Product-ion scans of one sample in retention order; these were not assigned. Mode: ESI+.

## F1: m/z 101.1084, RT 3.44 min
53.044 = 1; 55.057 = 9; 56.062 = 18; 59.063 = 34; 60.083 = 3; 84.090 = 16; 101.108 = 100

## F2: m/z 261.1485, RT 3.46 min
82.999 = 5; 96.954 = 17; 98.977 = 100; 99.980 = 30; 102.968 = 13; 140.001 = 6; 140.964 = 24; 141.037 = 66; 158.993 = 16; 159.034 = 6; 159.998 = 5; 160.033 = 13; 200.968 = 23; 201.023 = 53; 201.060 = 29; 201.096 = 21; 219.122 = 22; 220.052 = 7; 220.089 = 7; 242.982 = 18

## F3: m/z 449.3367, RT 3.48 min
59.063 = 41; 279.234 = 2; 300.962 = 2; 449.338 = 100

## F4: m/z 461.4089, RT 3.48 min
123.116 = 5; 265.165 = 2; 322.276 = 2; 340.986 = 2; 388.315 = 14; 461.413 = 100

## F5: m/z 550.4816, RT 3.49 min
88.115 = 20; 184.076 = 9; 204.977 = 21; 317.105 = 62; 318.108 = 43; 489.247 = 15; 490.261 = 100; 490.282 = 40; 497.448 = 15; 533.460 = 74

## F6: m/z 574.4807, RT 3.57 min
159.111 = 5; 221.145 = 3; 277.215 = 23; 279.224 = 13; 378.826 = 5; 455.360 = 5; 473.357 = 5; 539.445 = 34; 557.430 = 3; 557.461 = 96; 574.473 = 100

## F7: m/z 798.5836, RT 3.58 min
149.024 = 18; 167.032 = 5; 184.075 = 7; 261.147 = 5; 279.161 = 10; 391.284 = 100; 408.312 = 7; 780.548 = 8; 780.577 = 7; 798.586 = 13

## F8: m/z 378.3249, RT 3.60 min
81.069 = 4; 84.090 = 7; 88.111 = 6; 98.976 = 4; 100.107 = 7; 123.120 = 15; 149.026 = 6; 196.907 = 4; 201.046 = 9; 213.943 = 8; 256.967 = 70; 257.969 = 69; 279.092 = 51; 284.971 = 5; 295.140 = 6; 295.182 = 3; 297.019 = 5; 318.024 = 7; 318.030 = 6; 319.202 = 3; 360.381 = 5; 378.323 = 100

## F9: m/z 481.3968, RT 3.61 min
88.112 = 14; 257.003 = 18; 300.987 = 12; 372.107 = 18; 481.398 = 100

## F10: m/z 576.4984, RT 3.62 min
123.119 = 3; 133.085 = 3; 277.211 = 6; 279.231 = 24; 417.371 = 4; 434.329 = 3; 523.446 = 5; 559.379 = 8; 559.470 = 71; 576.496 = 100

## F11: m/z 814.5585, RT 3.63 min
184.073 = 14; 185.078 = 1; 462.335 = 1; 754.411 = 1; 778.557 = 2; 796.504 = 1; 796.516 = 2; 796.545 = 17; 814.557 = 100

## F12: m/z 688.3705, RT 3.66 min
105.070 = 9; 203.095 = 4; 219.086 = 2; 245.098 = 2; 253.124 = 3; 285.170 = 9; 431.224 = 25; 503.311 = 7; 511.250 = 13; 549.266 = 2; 549.279 = 6; 551.288 = 45; 568.175 = 2; 653.403 = 2; 657.157 = 4; 671.336 = 63; 688.374 = 100

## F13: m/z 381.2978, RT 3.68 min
130.928 = 6; 172.942 = 29; 214.986 = 4; 216.996 = 4; 260.957 = 32; 320.997 = 7; 381.295 = 100

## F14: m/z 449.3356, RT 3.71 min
59.063 = 36; 449.338 = 100

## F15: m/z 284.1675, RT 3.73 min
73.028 = 18; 73.045 = 5; 88.114 = 21; 89.061 = 16; 102.969 = 6; 103.970 = 8; 117.069 = 4; 129.102 = 4; 133.087 = 29; 163.024 = 6; 177.110 = 6; 198.161 = 7; 199.180 = 11; 201.157 = 9; 205.103 = 5; 223.936 = 7; 239.150 = 100; 242.146 = 3; 266.208 = 4; 267.145 = 82; 284.166 = 99

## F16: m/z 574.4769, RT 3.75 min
277.215 = 15; 279.233 = 15; 367.272 = 3; 379.326 = 5; 383.336 = 3; 413.270 = 5; 445.334 = 3; 487.370 = 7; 487.388 = 5; 514.294 = 4; 521.428 = 5; 521.447 = 5; 539.446 = 19; 557.456 = 99; 574.476 = 100

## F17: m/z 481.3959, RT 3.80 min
59.062 = 11; 85.107 = 7; 88.108 = 5; 88.116 = 36; 89.117 = 24; 89.124 = 5; 167.072 = 6; 257.001 = 55; 271.268 = 30; 300.986 = 17; 327.291 = 100; 338.967 = 9; 345.939 = 14; 351.184 = 18; 361.016 = 5; 373.973 = 43; 399.252 = 5; 421.007 = 20

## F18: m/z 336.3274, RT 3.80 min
88.112 = 14; 301.296 = 8; 319.302 = 100

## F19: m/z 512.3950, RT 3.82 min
101.024 = 4; 133.082 = 12; 317.326 = 11; 323.331 = 15; 327.199 = 43; 335.337 = 4; 363.329 = 4; 379.324 = 8; 379.354 = 71; 421.368 = 87; 431.352 = 4; 449.362 = 82; 467.378 = 47; 477.367 = 40; 495.365 = 36; 495.385 = 100

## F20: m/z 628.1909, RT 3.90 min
207.033 = 8; 223.064 = 17; 267.002 = 23; 281.052 = 20; 297.081 = 7; 341.007 = 4; 341.020 = 11; 355.070 = 80; 371.100 = 100; 429.085 = 14; 445.121 = 19; 593.156 = 12; 611.162 = 4; 628.197 = 99

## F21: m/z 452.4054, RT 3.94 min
88.118 = 4; 239.144 = 5; 417.376 = 100; 434.231 = 13; 435.357 = 3; 435.382 = 100; 452.409 = 62

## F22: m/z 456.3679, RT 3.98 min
127.078 = 6; 135.123 = 4; 277.256 = 7; 315.306 = 11; 317.322 = 6; 333.316 = 22; 335.333 = 9; 351.328 = 40; 361.313 = 14; 379.317 = 7; 395.349 = 12; 421.327 = 3; 439.308 = 4; 439.341 = 100; 456.372 = 67

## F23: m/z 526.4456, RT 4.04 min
88.112 = 81; 184.073 = 26; 185.078 = 26; 466.209 = 10; 473.452 = 21; 526.451 = 100

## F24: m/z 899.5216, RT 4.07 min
891.370 = 100; 891.416 = 7

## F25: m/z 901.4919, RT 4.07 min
767.282 = 17; 807.318 = 18; 885.368 = 100; 886.384 = 5

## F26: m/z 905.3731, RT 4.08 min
770.297 = 4; 885.364 = 14; 886.369 = 11; 887.371 = 13; 888.381 = 100

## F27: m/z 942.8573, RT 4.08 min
59.062 = 17; 552.429 = 46; 885.378 = 100; 904.329 = 51; 904.350 = 76

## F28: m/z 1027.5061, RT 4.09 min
142.100 = 4; 143.122 = 12; 143.155 = 43; 885.352 = 7; 907.308 = 4; 907.339 = 7; 907.370 = 9; 967.362 = 100; 1027.517 = 19

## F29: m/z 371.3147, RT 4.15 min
57.069 = 7; 59.063 = 19; 83.050 = 4; 88.113 = 3; 101.059 = 19; 111.043 = 19; 129.057 = 57; 147.069 = 7; 241.182 = 20; 259.198 = 23; 292.908 = 2; 311.127 = 10; 354.202 = 3; 371.320 = 100

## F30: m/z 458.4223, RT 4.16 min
87.049 = 3; 88.113 = 77; 100.110 = 4; 109.102 = 3; 129.101 = 6; 149.100 = 9; 173.044 = 17; 191.092 = 5; 285.165 = 6; 397.290 = 15; 398.274 = 5; 398.298 = 53; 441.308 = 8; 441.324 = 3; 441.391 = 8; 458.423 = 100

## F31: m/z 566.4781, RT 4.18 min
88.113 = 34; 123.077 = 1; 161.134 = 1; 175.146 = 2; 176.077 = 2; 176.134 = 3; 278.203 = 3; 287.259 = 3; 369.350 = 27; 428.305 = 4; 449.221 = 5; 451.452 = 4; 479.368 = 4; 479.389 = 4; 506.328 = 4; 548.381 = 8; 566.480 = 100

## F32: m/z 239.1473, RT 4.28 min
105.035 = 28; 127.054 = 23; 127.092 = 23; 163.073 = 97; 170.081 = 36; 197.091 = 100

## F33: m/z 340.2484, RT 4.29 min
73.027 = 2; 98.974 = 4; 103.042 = 1; 211.093 = 14; 211.108 = 12; 213.126 = 6; 235.939 = 2; 323.237 = 5; 340.246 = 100

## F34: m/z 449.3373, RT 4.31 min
59.063 = 32; 282.953 = 1; 449.341 = 100

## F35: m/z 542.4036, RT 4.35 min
223.063 = 8; 224.069 = 18; 225.011 = 8; 225.067 = 20; 253.041 = 38; 283.051 = 100; 284.053 = 10; 285.045 = 15; 507.311 = 14; 507.330 = 42; 507.348 = 14; 525.334 = 14

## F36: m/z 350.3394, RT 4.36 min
69.033 = 2; 85.044 = 1; 113.056 = 3; 267.139 = 3; 267.177 = 1; 333.007 = 13; 350.341 = 100

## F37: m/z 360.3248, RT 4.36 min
105.033 = 4; 105.037 = 6; 163.051 = 3; 163.074 = 69; 256.263 = 7; 343.098 = 8; 343.154 = 16; 343.177 = 3; 360.321 = 100

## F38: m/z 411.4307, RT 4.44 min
88.113 = 100; 100.109 = 8; 149.023 = 4; 150.026 = 11; 151.025 = 3; 151.035 = 3; 310.159 = 11; 310.173 = 8; 324.325 = 16; 394.287 = 25; 411.432 = 91

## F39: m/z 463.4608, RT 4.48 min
58.068 = 1; 59.064 = 1; 88.113 = 2; 100.112 = 1; 123.120 = 1; 342.012 = 1; 342.020 = 1; 364.358 = 1; 390.375 = 8; 403.292 = 4; 403.360 = 3; 428.256 = 10; 428.359 = 2; 430.092 = 3; 445.373 = 10; 445.397 = 1; 446.125 = 5; 446.433 = 3; 463.463 = 100

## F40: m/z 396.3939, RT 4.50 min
59.063 = 67; 84.084 = 3; 250.125 = 4; 284.169 = 4; 295.206 = 3; 379.359 = 4; 396.395 = 100

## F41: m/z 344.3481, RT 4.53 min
88.113 = 4; 89.059 = 3; 98.986 = 12; 133.084 = 4; 153.066 = 3; 153.073 = 4; 164.010 = 4; 174.991 = 17; 177.108 = 4; 215.023 = 5; 228.098 = 6; 233.035 = 4; 251.003 = 13; 251.044 = 6; 327.008 = 37; 327.078 = 100; 327.203 = 13; 344.353 = 35

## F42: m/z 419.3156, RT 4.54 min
71.089 = 4; 149.024 = 100; 318.179 = 19; 419.321 = 65

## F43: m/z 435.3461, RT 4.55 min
153.053 = 5; 239.141 = 19; 374.928 = 15; 435.350 = 100

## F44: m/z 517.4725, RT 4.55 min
123.114 = 3; 360.216 = 2; 378.323 = 2; 378.343 = 1; 444.381 = 15; 472.325 = 3; 517.472 = 100

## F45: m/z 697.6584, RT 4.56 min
184.075 = 98; 360.334 = 100; 514.444 = 60; 582.520 = 95; 582.557 = 32

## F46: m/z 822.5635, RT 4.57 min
184.073 = 21; 639.499 = 5; 763.472 = 3; 804.555 = 70; 822.563 = 100

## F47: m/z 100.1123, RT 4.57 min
55.058 = 100; 83.088 = 70; 100.115 = 77

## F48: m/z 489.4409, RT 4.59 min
165.098 = 2; 204.979 = 7; 278.225 = 3; 317.110 = 6; 416.340 = 3; 416.358 = 13; 472.332 = 6; 489.441 = 100

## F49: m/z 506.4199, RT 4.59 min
81.070 = 3; 88.115 = 48; 433.396 = 57; 506.425 = 100

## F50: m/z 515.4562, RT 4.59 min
123.118 = 7; 413.268 = 2; 442.369 = 12; 515.452 = 100

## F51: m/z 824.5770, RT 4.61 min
184.074 = 24; 806.567 = 90; 824.579 = 100

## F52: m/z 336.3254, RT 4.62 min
173.093 = 5; 173.983 = 5; 294.214 = 9; 336.325 = 100

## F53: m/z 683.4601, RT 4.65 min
59.063 = 23; 500.431 = 92; 563.271 = 7; 623.305 = 23; 623.320 = 51; 624.424 = 100; 624.438 = 15

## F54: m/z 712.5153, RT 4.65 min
88.117 = 7; 712.521 = 100

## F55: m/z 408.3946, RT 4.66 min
71.086 = 3; 113.133 = 3; 149.023 = 100; 167.034 = 10; 261.150 = 4; 279.158 = 12; 391.287 = 59

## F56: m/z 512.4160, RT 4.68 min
89.058 = 5; 133.094 = 5; 177.111 = 3; 327.207 = 20; 430.244 = 5; 495.369 = 16; 512.414 = 100

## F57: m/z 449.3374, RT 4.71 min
59.062 = 31; 238.954 = 2; 300.985 = 2; 449.337 = 100

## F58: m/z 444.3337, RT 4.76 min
89.061 = 3; 121.067 = 3; 133.082 = 5; 165.090 = 8; 233.191 = 2; 315.177 = 60; 427.289 = 8; 427.306 = 40; 444.331 = 100

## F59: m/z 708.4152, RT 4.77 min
88.112 = 5; 503.463 = 13; 517.476 = 39; 708.423 = 100

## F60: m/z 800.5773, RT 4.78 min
184.073 = 23; 782.568 = 100; 800.579 = 92

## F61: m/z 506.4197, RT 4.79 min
88.112 = 32; 123.117 = 1; 432.398 = 8; 433.380 = 13; 471.223 = 8; 506.426 = 100

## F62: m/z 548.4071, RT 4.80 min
376.398 = 4; 413.275 = 9; 548.410 = 100

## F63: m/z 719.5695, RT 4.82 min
184.072 = 43; 447.333 = 4; 465.346 = 18; 701.557 = 6; 719.569 = 100

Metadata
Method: QTOF positive mode
Run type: pooled QC
Data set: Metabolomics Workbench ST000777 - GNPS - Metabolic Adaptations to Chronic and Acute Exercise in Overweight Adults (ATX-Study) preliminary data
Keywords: Metabolomics Workbench, ST000777, MS analysis
